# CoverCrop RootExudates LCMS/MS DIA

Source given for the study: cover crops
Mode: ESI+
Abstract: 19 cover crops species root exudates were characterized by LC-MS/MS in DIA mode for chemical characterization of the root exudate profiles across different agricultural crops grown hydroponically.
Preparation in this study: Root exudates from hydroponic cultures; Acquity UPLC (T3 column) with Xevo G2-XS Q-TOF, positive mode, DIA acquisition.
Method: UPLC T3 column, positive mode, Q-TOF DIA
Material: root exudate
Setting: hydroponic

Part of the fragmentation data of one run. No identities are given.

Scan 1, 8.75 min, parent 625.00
Big peaks (above 40% of base peak):
351.1782 511.2515
Mid-size peaks (10-40%):
423.1992 425.2134 509.2360 512.2548
Small peaks (below 10%):
84.9601 91.0546 105.0705 201.0466 210.0868 279.0934 335.2184 352.1815 365.1959 413.1929 424.2029 510.2397 513.2593 540.2899 619.4020

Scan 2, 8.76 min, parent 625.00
Big peaks (above 40% of base peak):
351.1784 511.2516
Mid-size peaks (10-40%):
352.1819 423.1995 509.2362 512.2559
Small peaks (below 10%):
84.9599 91.0544 105.0705 107.0859 128.0625 135.1172 145.1012 163.1121 187.1123 191.1068 201.0467 210.0870 279.0940 351.3683 353.1871 413.1931 424.2029 425.2143 510.2395 513.2590 540.2903 540.7916

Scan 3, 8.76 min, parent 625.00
Big peaks (above 40% of base peak):
351.1786 511.2513
Mid-size peaks (10-40%):
352.1820 423.1993 509.2362 512.2553
Small peaks (below 10%):
84.9597 91.0546 105.0701 107.0856 135.1173 145.1015 163.1122 187.1119 191.1071 201.0466 279.0943 315.1960 351.3683 424.2032 425.2145 510.2395 513.2588 540.2912

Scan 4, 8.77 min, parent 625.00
Big peaks (above 40% of base peak):
351.1780 511.2514
Mid-size peaks (10-40%):
187.1120 352.1815 423.1990 509.2357 512.2550
Small peaks (below 10%):
84.9602 91.0546 105.0701 107.0858 135.1171 145.1015 163.1124 191.1068 201.0470 279.0935 315.1960 351.3678 424.2019 425.2138 510.2393 513.2570

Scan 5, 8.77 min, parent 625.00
Big peaks (above 40% of base peak):
351.1783 511.2513
Mid-size peaks (10-40%):
187.1121 352.1819 423.1991 509.2357 512.2550
Small peaks (below 10%):
84.9600 91.0552 105.0703 107.0860 135.1172 145.1009 163.1119 191.1072 201.0464 279.0938 315.1958 343.1319 347.2178 351.3682 357.1664 424.2033 425.2144 459.2152 510.2396 513.2580 562.3038

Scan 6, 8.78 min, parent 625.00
Big peaks (above 40% of base peak):
351.1779 511.2513
Mid-size peaks (10-40%):
187.1122 352.1817 423.1995 509.2358 512.2550
Small peaks (below 10%):
84.9600 91.0547 105.0704 107.0859 135.1171 191.1074 201.0467 279.0935 315.1958 337.1154 343.1319 347.2200 353.1379 357.1669 365.1968 424.2032 425.2133 459.2159 510.2390 513.2576 562.3037

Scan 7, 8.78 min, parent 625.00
Big peaks (above 40% of base peak):
351.1784 509.2363 511.2513
Mid-size peaks (10-40%):
187.1120 337.1149 343.1321 352.1825 423.1997 510.2404 512.2546
Small peaks (below 10%):
84.9599 165.0704 194.1180 201.0465 279.0941 315.1960 328.2264 347.2188 353.1374 357.1671 424.2027 425.2132 435.2009 455.2600 459.2151 513.2592 562.3040 591.3723

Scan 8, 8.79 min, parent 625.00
Big peaks (above 40% of base peak):
351.1781 509.2362 511.2514
Mid-size peaks (10-40%):
187.1121 194.1181 279.0935 328.2247 337.1148 343.1314 423.1988 510.2397 512.2549
Small peaks (below 10%):
84.9597 99.0441 128.0623 155.0846 165.0699 201.0467 250.1806 315.1950 329.2119 343.2446 352.1821 353.1367 425.2133 435.2000 455.2607 591.3696

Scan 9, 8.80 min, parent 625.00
Big peaks (above 40% of base peak):
343.1320 509.2361 511.2510
Mid-size peaks (10-40%):
99.0445 155.0860 165.0701 187.1122 194.1178 201.0473 250.1811 279.0942 328.2254 329.2119 337.1147 343.2444 351.1787 413.1932 423.1992 510.2390 512.2554 591.3713
Small peaks (below 10%):
84.9600 107.0505 128.0618 166.0775 181.1010 327.1573 584.3151

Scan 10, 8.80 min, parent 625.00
Big peaks (above 40% of base peak):
343.1315 351.1780 509.2359 511.2509
Mid-size peaks (10-40%):
99.0444 128.0620 155.0849 165.0703 166.0766 194.1175 201.0471 250.1801 279.0941 327.1573 328.2241 329.2132 337.1149 343.2447 413.1934 423.1989 510.2386 512.2540 584.3160 591.3710
Small peaks (below 10%):
107.0494 115.0544 344.1349 352.1823

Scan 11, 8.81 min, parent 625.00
Big peaks (above 40% of base peak):
343.1318 351.1783 509.2362 511.2514
Mid-size peaks (10-40%):
99.0448 165.0707 194.1182 201.0466 250.1806 279.0938 327.1577 328.2248 329.2143 337.1149 343.2445 352.1822 413.1930 423.1992 510.2393 512.2547 591.3710
Small peaks (below 10%):
84.9599 107.0493 128.0618 155.0857 166.0772 344.1352 459.2159

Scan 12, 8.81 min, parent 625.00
Big peaks (above 40% of base peak):
351.1780 509.2358 511.2516
Mid-size peaks (10-40%):
165.0704 194.1178 327.1574 337.1147 343.1318 343.2441 352.1813 423.1996 510.2396 512.2552 591.3710
Small peaks (below 10%):
84.9599 99.0446 115.0544 128.0627 155.0855 201.0466 250.1803 279.0940 328.2247 329.2133 344.1355 413.1929 459.2168 513.2588

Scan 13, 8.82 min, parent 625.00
Big peaks (above 40% of base peak):
351.1783 509.2360 511.2513
Mid-size peaks (10-40%):
327.1573 337.1152 343.1316 352.1820 423.1999 510.2391 512.2549 591.3710
Small peaks (below 10%):
84.9600 91.0546 128.0619 135.1178 143.0853 155.0860 165.0701 191.1067 194.1173 201.0468 213.1280 279.0942 343.2445 413.1926 513.2587 592.3729 606.3314

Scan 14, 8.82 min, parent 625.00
Big peaks (above 40% of base peak):
351.1781 509.2356 511.2511
Mid-size peaks (10-40%):
327.1571 343.1313 352.1816 512.2549 591.3707
Small peaks (below 10%):
84.9600 91.0546 115.0544 128.0621 135.1170 143.0854 165.0700 191.1070 195.1172 201.0469 213.1274 279.0941 328.1606 337.1145 343.2439 357.1664 423.1987 510.2390 513.2581 592.3741

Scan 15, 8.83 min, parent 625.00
Big peaks (above 40% of base peak):
351.1784 511.2513
Mid-size peaks (10-40%):
128.0621 143.0860 327.1571 343.1316 352.1817 509.2359 512.2549 591.3709
Small peaks (below 10%):
115.0548 127.0544 129.0686 155.0860 165.0700 185.1326 195.1171 201.0475 213.1276 279.0939 328.1602 337.1147 423.1996 510.2398 513.2585

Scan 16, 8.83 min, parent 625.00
Big peaks (above 40% of base peak):
327.1571 351.1783 511.2514
Mid-size peaks (10-40%):
128.0623 143.0860 213.1278 509.2359 512.2548
Small peaks (below 10%):
115.0545 127.0543 129.0682 155.0860 165.0703 185.1328 195.1173 201.0468 245.1542 273.1493 279.0936 328.1606 337.1152 343.1318 352.1819 423.1990 510.2393 511.4803 513.2580 591.3716

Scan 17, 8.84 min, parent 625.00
Big peaks (above 40% of base peak):
327.1569 511.2509
Mid-size peaks (10-40%):
128.0619 143.0856 195.1169 213.1277 328.1606 351.1782 509.2352 512.2545
Small peaks (below 10%):
115.0546 127.0544 129.0679 155.0853 165.0701 185.1325 245.1540 273.1492 279.0942 343.1312 352.1819 423.1989 510.2392 511.4797 513.2566 591.3705

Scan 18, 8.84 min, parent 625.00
Big peaks (above 40% of base peak):
327.1568 511.2512
Mid-size peaks (10-40%):
128.0622 143.0858 195.1170 213.1274 328.1602 351.1783 509.2357 512.2546
Small peaks (below 10%):
115.0545 127.0543 129.0679 155.0856 165.0702 185.1327 245.1539 273.1490 279.0943 343.1318 423.1990 471.2563 510.2392 511.4799 513.2575 591.3706

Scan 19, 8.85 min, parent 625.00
Big peaks (above 40% of base peak):
327.1570 511.2512
Mid-size peaks (10-40%):
128.0622 143.0858 195.1170 213.1276 328.1599 351.1787 509.2360 512.2546 591.3716
Small peaks (below 10%):
115.0549 127.0545 129.0679 155.0849 165.0702 185.1326 201.0474 245.1540 273.1485 279.0941 343.1324 423.1987 471.2562 510.2392 511.4802 513.2580

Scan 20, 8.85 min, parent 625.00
Big peaks (above 40% of base peak):
327.1563 511.2508
Mid-size peaks (10-40%):
128.0620 143.0856 195.1168 213.1274 328.1598 423.1988 471.2559 509.2356 512.2540 591.3708
Small peaks (below 10%):
84.9599 115.0542 127.0543 129.0679 155.0849 165.0699 185.1323 201.0464 245.1538 273.1489 279.0939 351.1786 387.2704 472.2596 510.2384 513.2570

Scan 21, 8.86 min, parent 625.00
Big peaks (above 40% of base peak):
327.1566 511.2509
Mid-size peaks (10-40%):
128.0621 143.0856 213.1274 328.1604 471.2562 509.2355 512.2540 591.3709
Small peaks (below 10%):
115.0545 127.0544 129.0685 155.0852 165.0697 185.1325 195.1169 201.0469 245.1531 279.0940 351.1792 387.2701 423.1992 437.2144 472.2596 510.2391 513.2582 592.3746

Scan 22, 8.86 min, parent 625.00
Big peaks (above 40% of base peak):
327.1567 511.2512
Mid-size peaks (10-40%):
128.0622 143.0856 328.1599 471.2563 509.2357 512.2546 591.3712
Small peaks (below 10%):
84.9598 115.0548 127.0542 129.0686 155.0844 165.0703 185.1324 195.1168 201.0471 213.1277 279.0938 351.1788 387.2708 423.1982 437.2154 472.2599 510.2394 513.2574 592.3753

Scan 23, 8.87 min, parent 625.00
Big peaks (above 40% of base peak):
327.1567 511.2510
Mid-size peaks (10-40%):
128.0620 328.1602 387.2712 437.2150 471.2560 509.2361 512.2545
Small peaks (below 10%):
115.0553 127.0543 143.0857 155.0843 165.0699 185.1329 195.1166 201.0465 213.1276 279.0938 291.1597 351.1793 423.1994 472.2594 510.2397 511.4799 513.2575 591.3713

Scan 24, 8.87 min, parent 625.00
Big peaks (above 40% of base peak):
327.1568 511.2509
Mid-size peaks (10-40%):
128.0621 328.1601 351.1784 387.2714 437.2144 471.2563 509.2352 512.2544
Small peaks (below 10%):
127.0542 143.0858 213.1273 226.0971 279.0940 291.1595 423.1992 438.2186 472.2596 510.2391 511.4796 513.2576 591.3703

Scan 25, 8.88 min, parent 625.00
Big peaks (above 40% of base peak):
327.1570 511.2513
Mid-size peaks (10-40%):
128.0623 328.1601 351.1785 437.2145 471.2567 509.2360 512.2546
Small peaks (below 10%):
115.0545 127.0543 129.0673 143.0859 213.1271 226.0966 227.1034 291.1589 352.1819 387.2716 438.2183 454.2676 510.2390 511.4802 513.2574 591.3707

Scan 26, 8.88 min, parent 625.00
Big peaks (above 40% of base peak):
327.1571 511.2509
Mid-size peaks (10-40%):
128.0621 143.0857 328.1602 351.1781 437.2142 509.2354 512.2545
Small peaks (below 10%):
115.0545 127.0546 129.0676 213.1275 226.0964 227.1031 231.1380 283.2637 291.1598 327.3401 352.1818 387.2713 438.2179 454.2672 471.2561 510.2401 511.4797 513.2570 591.3714

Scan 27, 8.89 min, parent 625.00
Big peaks (above 40% of base peak):
327.1573 437.2145 511.2513
Mid-size peaks (10-40%):
128.0621 143.0858 283.2635 328.1602 351.1785 454.2678 509.2364 512.2549
Small peaks (below 10%):
115.0543 127.0546 129.0680 165.0706 213.1278 226.0966 227.1029 231.1380 291.1599 327.3403 352.1822 387.2719 438.2177 455.2698 471.2568 513.2576 591.3716

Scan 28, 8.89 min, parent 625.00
Big peaks (above 40% of base peak):
327.1575 437.2148 511.2516
Mid-size peaks (10-40%):
128.0623 143.0858 283.2636 328.1606 351.1782 438.2184 454.2678 509.2360 512.2549
Small peaks (below 10%):
115.0549 127.0546 129.0686 141.0704 155.0857 165.0697 199.1121 226.0968 227.1024 231.1386 284.2673 327.3405 352.1819 402.3583 455.2701 591.3717

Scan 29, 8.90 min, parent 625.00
Big peaks (above 40% of base peak):
327.1572 437.2147 511.2513
Mid-size peaks (10-40%):
128.0623 143.0860 283.2635 328.1602 351.1781 438.2182 454.2673 512.2548
Small peaks (below 10%):
115.0546 127.0545 129.0687 141.0701 155.0857 165.0703 166.0769 181.1013 199.1120 226.0970 231.1385 284.2671 352.1816 402.3583 455.2704 509.2359 591.3704

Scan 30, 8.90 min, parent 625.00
Big peaks (above 40% of base peak):
327.1570 437.2146 511.2514
Mid-size peaks (10-40%):
128.0621 143.0856 155.0855 165.0703 199.1118 283.2636 328.1599 351.1777 438.2181 454.2675 512.2547
Small peaks (below 10%):
115.0547 127.0544 129.0689 141.0697 153.0696 166.0771 181.1014 231.1386 259.1333 284.2675 402.3576 439.2263 455.2693 509.2359

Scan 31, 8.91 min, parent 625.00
Big peaks (above 40% of base peak):
327.1569 437.2142 511.2512
Mid-size peaks (10-40%):
128.0622 129.0691 143.0856 155.0854 165.0701 199.1119 283.2634 328.1601 351.1783 438.2182 454.2673 512.2548
Small peaks (below 10%):
115.0542 127.0545 141.0702 153.0698 157.1011 166.0767 181.1011 231.1382 259.1330 284.2669 402.3578 439.2274 509.2356

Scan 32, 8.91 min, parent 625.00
Big peaks (above 40% of base peak):
327.1570 437.2147 511.2514
Mid-size peaks (10-40%):
128.0621 155.0858 165.0703 199.1121 283.2635 328.1604 351.1785 438.2187 512.2551
Small peaks (below 10%):
115.0548 127.0545 129.0695 143.0854 166.0767 181.1013 201.0473 231.1382 259.1337 279.0931 402.3579 431.2973 439.2285 454.2679 513.2575 597.2880

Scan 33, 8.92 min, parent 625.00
Big peaks (above 40% of base peak):
327.1570 511.2513
Mid-size peaks (10-40%):
128.0621 199.1124 283.2633 328.1603 351.1786 437.2147 512.2547
Small peaks (below 10%):
115.0544 127.0542 129.0691 143.0854 155.0856 165.0703 166.0761 181.1010 201.0468 259.1340 270.3165 279.0943 367.1533 431.2976 438.2185 439.2287 454.2682 513.2574 597.2896

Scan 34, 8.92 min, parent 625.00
Big peaks (above 40% of base peak):
511.2512
Mid-size peaks (10-40%):
327.1569 351.1787 431.2973 437.2146 512.2547
Small peaks (below 10%):
84.9599 115.0543 128.0622 129.0692 143.0857 155.0854 165.0701 166.0769 181.1010 199.1118 201.0471 270.3157 279.0935 283.2634 291.1589 328.1600 367.1523 438.2184 439.2292 509.2360 513.2580 597.2877

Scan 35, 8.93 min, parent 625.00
Big peaks (above 40% of base peak):
511.2515
Mid-size peaks (10-40%):
327.1574 351.1784 431.2976 437.2152 439.2299 512.2551
Small peaks (below 10%):
84.9599 115.0542 128.0622 143.0853 155.0859 165.0705 181.1014 199.1122 201.0467 270.3164 279.0938 328.1606 352.1827 361.1362 362.2667 367.1529 432.3018 438.2189 509.2365 513.2585 597.2888

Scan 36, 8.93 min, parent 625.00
Big peaks (above 40% of base peak):
511.2515
Mid-size peaks (10-40%):
327.1570 351.1785 431.2975 437.2151 439.2306 512.2548 597.2881
Small peaks (below 10%):
84.9601 128.0620 143.0857 165.0701 199.1120 201.0473 210.0867 270.3161 279.0941 291.1591 319.2245 352.1830 361.1359 362.2665 367.1530 432.3018 438.2184 509.2356 513.2587 598.2929

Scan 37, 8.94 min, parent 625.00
Big peaks (above 40% of base peak):
511.2516
Mid-size peaks (10-40%):
128.0618 351.1788 431.2976 437.2150 439.2297 512.2549 597.2891
Small peaks (below 10%):
84.9602 127.0552 143.0857 165.0698 201.0473 210.0867 270.3161 279.0942 309.1813 319.2246 327.0783 327.1573 361.1358 362.2675 367.1529 432.3019 438.2182 509.2362 513.2575 598.2923

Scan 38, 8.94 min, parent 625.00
Big peaks (above 40% of base peak):
511.2513
Mid-size peaks (10-40%):
128.0621 351.1783 431.2968 437.2148 439.2302 512.2551 597.2883
Small peaks (below 10%):
84.9599 127.0545 143.0854 201.0469 210.0870 270.3161 279.0941 319.2247 327.0777 327.1573 361.1350 367.1531 438.2179 509.2360 513.2576 598.2917

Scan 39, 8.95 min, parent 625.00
Big peaks (above 40% of base peak):
511.2513
Mid-size peaks (10-40%):
128.0626 351.1781 437.2147 439.2293 512.2548 597.2878
Small peaks (below 10%):
84.9596 127.0546 143.0858 201.0467 210.0863 270.3156 279.0936 309.1317 311.1474 319.2249 327.1570 335.1234 367.1530 431.2966 438.2179 440.2333 441.2281 451.2312 509.2368 513.2599 598.2921

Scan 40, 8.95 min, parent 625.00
Big peaks (above 40% of base peak):
511.2517
Mid-size peaks (10-40%):
128.0621 437.2154 439.2301 512.2552 597.2885 598.2928
Small peaks (below 10%):
84.9602 127.0550 143.0862 201.0468 210.0869 270.3165 279.0934 309.1332 319.2237 327.1566 335.1228 351.1791 365.1933 367.1531 431.2947 438.2196 440.2336 441.2285 451.2332 509.2377 513.2563

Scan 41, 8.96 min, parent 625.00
Big peaks (above 40% of base peak):
439.2301 511.2513 597.2885
Mid-size peaks (10-40%):
210.0863 335.1228 437.2151 440.2335 512.2548 598.2915
Small peaks (below 10%):
84.9601 91.0543 128.0617 143.0857 201.0470 279.0937 309.1314 311.1460 319.2248 327.1565 332.3315 351.1799 365.1945 438.2187 441.2288 451.2320 475.3236 509.2373 513.2570

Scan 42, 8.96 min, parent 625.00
Big peaks (above 40% of base peak):
439.2302 511.2515
Mid-size peaks (10-40%):
210.0865 332.3318 437.2151 440.2342 512.2552 597.2886
Small peaks (below 10%):
84.9602 91.0546 128.0622 143.0855 201.0471 233.1540 240.2689 279.0935 293.1783 309.1318 319.2245 327.1565 333.3356 335.1233 365.1938 438.2188 441.2317 451.2322 475.3234 598.2922

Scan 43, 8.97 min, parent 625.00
Big peaks (above 40% of base peak):
439.2303
Mid-size peaks (10-40%):
332.3314 437.2149 440.2339 511.2515 597.2888
Small peaks (below 10%):
91.0544 128.0625 201.0465 210.0871 233.1548 240.2691 279.0942 293.1771 309.1317 327.1574 333.3352 335.1234 438.2178 439.4425 441.2341 475.3241 512.2556 598.2922

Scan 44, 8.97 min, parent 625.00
Big peaks (above 40% of base peak):
439.2307
Mid-size peaks (10-40%):
240.2693 327.1571 332.3318 440.2339 511.2519 597.2886
Small peaks (below 10%):
91.0547 128.0623 210.0866 233.1545 284.3318 293.1765 333.3345 437.2150 439.4427 441.2351 475.3242 512.2554 598.2929

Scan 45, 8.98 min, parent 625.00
Big peaks (above 40% of base peak):
439.2302
Mid-size peaks (10-40%):
91.0545 240.2692 284.3317 327.1569 332.3316 440.2352 511.2511 597.2881
Small peaks (below 10%):
128.0623 143.0858 205.1594 210.0866 233.1544 285.3354 293.1757 328.1600 333.3349 437.2149 475.3244 512.2559 598.2913

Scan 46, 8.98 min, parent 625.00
Big peaks (above 40% of base peak):
439.2303
Mid-size peaks (10-40%):
284.3319 327.1573 332.3318 440.2367 597.2886
Small peaks (below 10%):
91.0546 128.0623 143.0859 210.0869 233.1551 240.2694 285.3352 293.1758 328.1607 333.3351 437.2155 441.2372 475.3246 511.2514 598.2918

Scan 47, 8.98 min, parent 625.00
Big peaks (above 40% of base peak):
439.2311
Mid-size peaks (10-40%):
284.3320 327.1572 332.3318 440.2339 597.2885
Small peaks (below 10%):
91.0546 128.0623 143.0858 205.1594 210.0866 233.1553 240.2691 285.3354 328.1606 333.3356 437.2158 441.2347 475.3243 511.2516 598.2925

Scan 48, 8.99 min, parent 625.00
Big peaks (above 40% of base peak):
284.3317 327.1572 439.2308
Mid-size peaks (10-40%):
128.0623 332.3317 440.2338 597.2886
Small peaks (below 10%):
91.0545 115.0551 127.0544 129.0690 141.0702 143.0856 157.1014 205.1592 210.0864 233.1552 240.2688 285.3353 293.1753 328.1601 333.3350 437.2154 439.4429 441.2367 475.3240 511.2519 598.2925

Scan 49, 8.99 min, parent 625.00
Big peaks (above 40% of base peak):
284.3318 327.1572 439.2305
Mid-size peaks (10-40%):
128.0623 143.0857 157.1014 285.3351 328.1607 332.3320 440.2343 597.2886
Small peaks (below 10%):
91.0545 105.0704 115.0547 127.0546 129.0687 141.0704 142.0773 185.1327 210.0870 213.1278 233.1551 240.2693 241.1228 437.2152 439.4427 511.2519 598.2914

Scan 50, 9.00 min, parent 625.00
Big peaks (above 40% of base peak):
284.3316 327.1573 439.2302
Mid-size peaks (10-40%):
91.0546 105.0702 115.0545 128.0623 129.0691 141.0700 142.0771 143.0855 157.1013 185.1327 213.1277 328.1605 440.2339 511.2515 597.2880
Small peaks (below 10%):
127.0545 165.0701 171.0806 210.0865 233.1543 241.1224 285.3349 332.3311 389.1271 437.2150

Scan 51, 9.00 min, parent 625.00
Big peaks (above 40% of base peak):
128.0622 327.1581 439.2306
Mid-size peaks (10-40%):
91.0547 105.0704 115.0547 127.0544 129.0690 141.0703 142.0775 143.0855 157.1014 165.0701 171.0807 185.1330 213.1280 241.1229 284.3320 328.1606 440.2343 597.2886
Small peaks (below 10%):
155.0856 171.1167 195.1170 285.3350 389.1277 437.2151 511.2516
